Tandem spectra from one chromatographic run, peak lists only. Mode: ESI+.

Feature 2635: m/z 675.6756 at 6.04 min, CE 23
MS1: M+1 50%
73.9183;8.28 89.0600;9.25 184.0735;100.00 185.0769;10.28 304.6837;10.22 338.3402;11.39 382.7807;9.27 447.8223;9.38

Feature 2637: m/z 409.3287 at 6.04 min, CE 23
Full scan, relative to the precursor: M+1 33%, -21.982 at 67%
137.8997;2.89 228.9629;4.83 292.7330;2.45 318.7930;2.47 409.3288;100.00

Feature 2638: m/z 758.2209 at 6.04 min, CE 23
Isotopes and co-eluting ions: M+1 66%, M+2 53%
149.0449;6.54 184.0733;100.00 221.0851;11.65 239.0956;11.65 281.0508;22.31 282.0517;8.61 295.1030;7.18 299.0616;41.31 300.0620;21.55 341.0188;5.55 342.0185;7.10 355.0702;15.38 356.0711;11.04 359.0283;10.64 360.0292;8.65 415.0374;16.10 416.0370;19.70 429.0894;23.91 430.0884;23.78 503.1068;12.82 504.1081;26.64 740.5167;5.25

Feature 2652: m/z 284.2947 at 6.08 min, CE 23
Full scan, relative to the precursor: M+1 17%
284.2946;100.00

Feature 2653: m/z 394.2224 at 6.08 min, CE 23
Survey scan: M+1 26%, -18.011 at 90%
61.9499;54.53 205.2268;51.95 216.1262;63.31 228.9651;100.00 286.9646;59.09 372.0505;54.04

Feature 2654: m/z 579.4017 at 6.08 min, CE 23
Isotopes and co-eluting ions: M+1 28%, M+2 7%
62.9607;28.05 77.0585;25.85 186.8188;31.02 199.0598;30.92 362.3284;28.50 579.4056;100.00

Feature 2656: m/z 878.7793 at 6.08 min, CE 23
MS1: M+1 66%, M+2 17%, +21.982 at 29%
106.0715;63.13 125.8277;54.69 144.0686;53.91 184.0736;100.00 200.2122;54.44 203.0709;46.29 220.9719;52.34 262.2558;51.51 338.3444;60.30 564.6093;59.86 867.8172;57.96

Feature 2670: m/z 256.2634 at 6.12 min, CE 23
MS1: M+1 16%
256.2629;100.00

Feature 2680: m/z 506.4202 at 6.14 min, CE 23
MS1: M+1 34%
76.9223;50.88 179.0547;55.71 202.0893;100.00 329.1898;55.96 383.2898;50.54

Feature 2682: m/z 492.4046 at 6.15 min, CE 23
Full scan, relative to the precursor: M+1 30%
77.9268;100.00 228.9618;95.31 431.0312;99.41 476.8814;95.95

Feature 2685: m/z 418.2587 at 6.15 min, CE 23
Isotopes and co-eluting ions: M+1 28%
77.9146;45.95 116.8931;48.51 118.8687;51.95 174.0528;45.07 228.9674;100.00 331.4079;47.22

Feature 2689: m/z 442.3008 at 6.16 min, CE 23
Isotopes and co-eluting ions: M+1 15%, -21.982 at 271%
75.0421;0.86 76.0055;0.94 188.7914;0.84 202.0895;1.72 213.8762;0.99 228.9677;1.30 273.7491;0.93 371.4185;0.90 442.3007;100.00

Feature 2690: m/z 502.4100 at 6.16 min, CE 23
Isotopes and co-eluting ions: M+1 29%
54.0357;31.76 149.0449;48.24 202.0893;69.09 209.0243;33.81 215.7995;33.08 228.9727;41.16 241.0983;34.81 281.0516;39.77 299.0614;93.02 385.3974;35.16 415.0367;100.00 444.4891;35.06

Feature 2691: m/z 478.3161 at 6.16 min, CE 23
87.8628;75.54 88.9785;97.90 202.2522;66.46 228.9644;100.00 254.3048;69.68 271.2437;74.02 379.1304;67.33 448.0812;88.18

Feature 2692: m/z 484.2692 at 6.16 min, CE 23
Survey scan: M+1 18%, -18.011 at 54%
66.9759;5.94 89.0600;7.98 278.1324;7.11 305.0319;6.80 308.9224;7.40 484.2745;100.00

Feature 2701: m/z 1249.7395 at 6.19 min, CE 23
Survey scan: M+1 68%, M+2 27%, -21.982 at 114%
1249.7389;100.00

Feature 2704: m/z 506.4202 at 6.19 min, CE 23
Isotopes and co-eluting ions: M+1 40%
90.4115;91.85 90.5578;96.58 99.3309;90.67 139.5575;90.09 200.8070;99.95 214.7239;87.35 265.7185;90.38 297.0327;100.00

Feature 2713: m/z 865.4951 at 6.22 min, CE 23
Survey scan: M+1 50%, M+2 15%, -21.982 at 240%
228.9633;0.57 463.2191;0.56 481.2290;0.73 509.2030;1.11 527.2128;0.56 865.4946;100.00

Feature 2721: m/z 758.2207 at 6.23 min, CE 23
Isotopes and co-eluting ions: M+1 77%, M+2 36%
149.0450;10.53 167.0559;7.80 184.0734;54.74 221.0842;22.31 225.0437;10.88 228.9661;9.53 239.0946;20.06 281.0511;48.68 295.1044;6.75 299.0619;100.00 339.0942;5.00 341.0187;17.53 355.0701;38.82 359.0288;25.17 415.0372;40.67 429.0889;67.82 445.2313;6.18 475.0032;7.68 503.1078;52.93 607.2126;4.71 617.5129;14.09 699.4562;6.28

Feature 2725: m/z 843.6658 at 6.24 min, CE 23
89.0597;1.40 120.9661;3.67 131.0705;1.12 133.0860;2.15 177.1122;1.49 184.0734;5.10 202.0777;4.54 228.9712;1.19 277.2160;1.76 339.2900;7.07 361.2718;2.00 385.2739;3.67 407.2559;10.77 441.2395;1.02 447.2578;2.96 459.2483;42.68 460.2526;3.01 487.2200;2.62 505.2327;100.00 506.2362;8.63 559.3851;9.03 826.6368;1.15

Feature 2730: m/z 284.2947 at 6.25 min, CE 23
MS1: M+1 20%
284.2947;100.00

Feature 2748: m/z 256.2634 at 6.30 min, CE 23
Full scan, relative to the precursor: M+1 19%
256.2632;100.00

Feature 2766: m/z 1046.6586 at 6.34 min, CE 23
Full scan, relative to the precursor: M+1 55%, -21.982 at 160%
884.5986;0.65 1046.6572;100.00

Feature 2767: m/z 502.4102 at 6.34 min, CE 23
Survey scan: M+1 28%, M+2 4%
79.0716;18.26 103.0085;18.10 195.8361;18.47 202.0893;39.77 228.9680;42.26 264.2674;100.00 281.0510;19.80 299.0613;40.53 319.1544;18.57 359.0292;19.46 363.9574;20.42 398.7875;18.75 415.0348;42.60

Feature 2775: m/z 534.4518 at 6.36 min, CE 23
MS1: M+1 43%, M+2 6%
64.9347;29.30 158.8517;29.25 228.9629;100.00 348.2679;31.32 490.7903;31.45 492.0520;31.13 508.6061;33.35

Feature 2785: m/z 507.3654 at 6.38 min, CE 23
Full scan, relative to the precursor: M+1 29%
61.0930;0.96 155.0510;0.84 228.9609;1.94 228.9737;1.12 236.2572;0.85 300.9384;0.83 507.3650;100.00

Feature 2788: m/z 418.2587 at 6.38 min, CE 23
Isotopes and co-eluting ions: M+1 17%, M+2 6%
59.0068;91.16 80.1298;98.83 86.7356;100.00 88.7844;82.03 212.5213;81.98 244.2001;86.72 310.2281;82.03

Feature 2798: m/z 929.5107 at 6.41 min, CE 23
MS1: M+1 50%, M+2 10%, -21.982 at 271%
286.9901;19.86 305.0010;0.68 665.5112;0.64 767.4556;0.66 793.4943;1.30 929.5109;100.00

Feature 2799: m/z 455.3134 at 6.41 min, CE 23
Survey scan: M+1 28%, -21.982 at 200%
172.9658;1.24 228.9627;2.05 317.1789;1.43 357.4352;1.48 455.3127;100.00

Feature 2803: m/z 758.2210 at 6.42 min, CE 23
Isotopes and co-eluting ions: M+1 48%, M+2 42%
149.0448;13.06 184.0733;52.69 207.9983;19.65 221.0844;30.25 225.0433;15.19 239.0948;17.74 274.8734;6.01 281.0509;45.51 295.1043;11.17 299.0616;100.00 341.0182;13.17 355.0698;43.21 359.0281;38.84 386.3995;6.23 392.1940;5.85 415.0362;49.12 416.0354;5.52 429.0879;59.72 503.1079;50.63 617.5142;6.92 697.5242;5.87 700.4877;14.27

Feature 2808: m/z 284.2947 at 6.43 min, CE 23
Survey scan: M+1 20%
284.2945;100.00

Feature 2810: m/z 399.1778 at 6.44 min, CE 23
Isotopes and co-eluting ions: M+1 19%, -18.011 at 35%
57.0699;0.88 81.0699;0.54 116.1068;1.50 134.1171;0.84 156.1462;0.58 228.9669;0.96 350.1244;0.50 380.3534;0.90 381.3561;0.89 399.1775;100.00

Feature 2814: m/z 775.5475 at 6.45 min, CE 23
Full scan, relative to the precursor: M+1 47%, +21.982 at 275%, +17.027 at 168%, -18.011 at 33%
105.0196;3.23 184.0732;100.00 185.0771;10.22 195.2127;3.02 228.9632;5.48 237.2245;3.25 339.2889;19.91 453.2026;3.34

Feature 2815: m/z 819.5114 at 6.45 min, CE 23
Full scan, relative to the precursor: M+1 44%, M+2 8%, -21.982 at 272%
184.0736;0.80 463.2176;0.95 481.2300;0.79 819.5103;100.00

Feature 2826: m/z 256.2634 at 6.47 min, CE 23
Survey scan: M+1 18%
256.2630;100.00

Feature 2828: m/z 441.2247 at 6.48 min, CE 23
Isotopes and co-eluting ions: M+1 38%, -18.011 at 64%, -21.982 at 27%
52.9834;0.97 66.8889;0.88 157.0295;0.83 190.8118;0.89 247.0712;0.86 441.2243;100.00

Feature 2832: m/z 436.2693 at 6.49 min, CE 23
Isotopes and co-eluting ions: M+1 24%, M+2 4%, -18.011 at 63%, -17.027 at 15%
69.0484;84.28 110.0385;100.00 153.0517;90.33 228.9592;88.67 316.6781;80.37

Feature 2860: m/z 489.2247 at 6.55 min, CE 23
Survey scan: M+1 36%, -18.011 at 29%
121.9305;1.56 149.9648;1.30 150.8378;1.49 377.1889;5.39 400.9847;1.95 433.2507;6.40 471.4053;2.01 489.2250;100.00

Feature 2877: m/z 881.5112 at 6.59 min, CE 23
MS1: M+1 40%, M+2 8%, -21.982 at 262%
92.0406;0.71 184.0733;1.13 219.8109;0.69 228.9630;1.34 286.9900;19.60 377.8618;0.72 436.2339;0.71 496.1213;0.73 611.5250;0.78 625.2733;0.92 726.5038;1.07 727.5054;1.02 881.5104;100.00

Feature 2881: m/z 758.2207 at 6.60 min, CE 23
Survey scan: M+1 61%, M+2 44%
149.0447;10.35 164.0087;18.43 167.0555;8.92 184.0732;45.24 202.0892;8.22 207.9988;14.06 221.0847;16.31 228.9678;8.31 239.0952;15.67 281.0507;45.85 299.0616;100.00 299.0816;8.47 341.0177;10.67 355.0696;48.83 359.0286;25.83 415.0367;38.94 429.0883;61.52 503.1077;58.20 617.4525;56.15 699.4510;6.68 700.4846;15.21 715.4298;34.23

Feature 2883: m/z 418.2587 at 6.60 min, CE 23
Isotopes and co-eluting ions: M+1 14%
129.9016;43.60 169.8993;56.15 228.9682;100.00 332.1590;52.73

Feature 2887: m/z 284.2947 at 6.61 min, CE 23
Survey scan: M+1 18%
284.2944;100.00

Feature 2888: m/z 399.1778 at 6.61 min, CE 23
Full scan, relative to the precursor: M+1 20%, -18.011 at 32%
116.1071;1.22 122.1480;0.56 134.1176;1.89 221.8258;0.60 228.9676;1.30 281.9846;0.57 286.1725;0.51 380.3528;1.57 399.1776;100.00

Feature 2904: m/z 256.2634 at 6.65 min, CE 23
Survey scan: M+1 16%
256.2631;100.00

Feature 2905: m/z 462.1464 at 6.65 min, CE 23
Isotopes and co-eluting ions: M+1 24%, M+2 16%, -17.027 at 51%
63.8239;83.54 83.3529;82.76 91.1422;67.77 119.0406;76.37 119.4238;75.98 139.1146;80.71 156.6933;72.80 187.6087;70.80 245.2477;100.00

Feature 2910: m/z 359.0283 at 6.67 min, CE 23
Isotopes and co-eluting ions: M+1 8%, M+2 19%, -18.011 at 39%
145.1105;3.31 197.1203;3.88 202.0892;6.37 228.9705;6.79 232.1689;3.29 341.0172;22.60 359.0292;100.00

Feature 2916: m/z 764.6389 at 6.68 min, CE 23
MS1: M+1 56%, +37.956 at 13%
184.0732;1.62 482.3842;0.83 500.3942;4.76 623.4976;1.27 764.6380;100.00

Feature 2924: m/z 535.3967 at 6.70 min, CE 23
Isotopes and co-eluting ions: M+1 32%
369.2998;0.86 535.3962;100.00

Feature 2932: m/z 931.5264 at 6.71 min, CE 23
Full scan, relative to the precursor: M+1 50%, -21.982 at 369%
286.9901;21.48 647.2563;0.79 931.5263;100.00

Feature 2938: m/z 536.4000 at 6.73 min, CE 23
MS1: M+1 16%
535.3967;2.05 536.3997;100.00

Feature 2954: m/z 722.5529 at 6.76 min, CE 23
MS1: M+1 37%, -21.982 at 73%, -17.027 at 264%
86.0966;0.70 184.0734;16.24 185.0770;1.89 462.7986;1.04 502.4980;0.92 520.5090;2.39 521.5125;0.65 693.0113;3.22 693.5118;2.22 722.5530;100.00

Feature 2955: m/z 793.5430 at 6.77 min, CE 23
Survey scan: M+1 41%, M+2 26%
86.0964;2.17 184.0733;6.94 542.4904;5.08 666.4824;47.90 667.4852;1.90 725.5557;100.00 726.5642;3.09 793.5357;5.95

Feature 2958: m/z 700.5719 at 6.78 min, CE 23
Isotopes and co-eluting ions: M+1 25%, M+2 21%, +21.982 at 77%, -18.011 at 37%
86.0964;3.67 121.1185;4.74 146.9821;5.35 153.0762;3.65 175.1808;4.24 178.9595;4.64 184.0734;100.00 220.7948;3.72 228.9655;7.86 264.2684;19.97 390.3491;4.54 495.4377;4.43 502.4995;9.66 517.4232;12.19 520.5064;16.55 536.5453;3.94 548.7195;3.57 559.4719;4.06 641.4149;12.94 641.4733;4.03 663.0897;3.80 682.5620;8.42

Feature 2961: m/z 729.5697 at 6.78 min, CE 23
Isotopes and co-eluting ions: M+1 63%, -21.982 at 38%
86.0965;1.04 104.1070;1.14 184.0731;87.11 185.0769;2.92 210.0695;3.38 228.0802;1.14 546.5051;2.31 670.4972;4.36 711.5597;100.00 712.5630;1.48 729.5679;6.71

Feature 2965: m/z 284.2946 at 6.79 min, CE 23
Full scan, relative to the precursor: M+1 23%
284.2944;100.00

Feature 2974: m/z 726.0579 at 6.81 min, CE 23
86.0964;8.70 146.9818;2.22 542.4901;31.18 543.4937;8.14 666.4821;100.00 667.4858;34.16

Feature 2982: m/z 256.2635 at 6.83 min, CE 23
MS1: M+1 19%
256.2630;100.00

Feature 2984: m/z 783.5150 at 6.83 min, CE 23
86.0962;2.10 120.9659;2.15 184.0732;17.88 186.0781;1.14 207.9980;100.00 228.9687;1.11 542.4929;1.34 577.5187;22.19 599.4998;13.73 601.5176;1.90 643.4694;2.68 643.5285;1.79 666.4830;4.13 667.4858;18.73 697.4761;9.76 725.5682;3.19 726.5597;49.05 741.4478;2.73 773.5365;1.66

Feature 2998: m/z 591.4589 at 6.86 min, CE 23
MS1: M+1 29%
591.4587;100.00

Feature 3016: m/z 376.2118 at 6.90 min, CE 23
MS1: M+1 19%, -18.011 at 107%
56.9728;46.48 59.7008;47.05 61.4559;50.20 61.6183;49.80 117.7170;47.53 138.7396;46.73 202.0658;100.00

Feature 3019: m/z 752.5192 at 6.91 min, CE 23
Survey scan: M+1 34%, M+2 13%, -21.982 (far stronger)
86.0964;8.66 146.9817;12.71 184.0733;6.43 547.4716;7.36 568.5074;1.80 569.4539;59.67 569.5072;4.55 570.4582;1.77 611.5026;0.83 692.4958;2.47 693.4424;80.18 693.5037;10.46 694.4511;1.48 752.5151;100.00

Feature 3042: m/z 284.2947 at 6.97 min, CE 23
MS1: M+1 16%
284.2944;100.00

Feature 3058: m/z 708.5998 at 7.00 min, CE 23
184.0731;100.00 185.0768;29.32 186.0775;13.73

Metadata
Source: Homo sapiens
Instrument: Thermo Orbitrap Exploris 240
Material: cultured fibroblast cells
Time: 72 hours post infection
Strain: HFF-hTERT fibroblasts
Treatment: mock infection
Run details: sample source: Primary human fibroblast cells (HFF); chromatography: Reversed phase; Phenomenex Kinetex C18 (100 x 2.1mm,2.6um)
Study: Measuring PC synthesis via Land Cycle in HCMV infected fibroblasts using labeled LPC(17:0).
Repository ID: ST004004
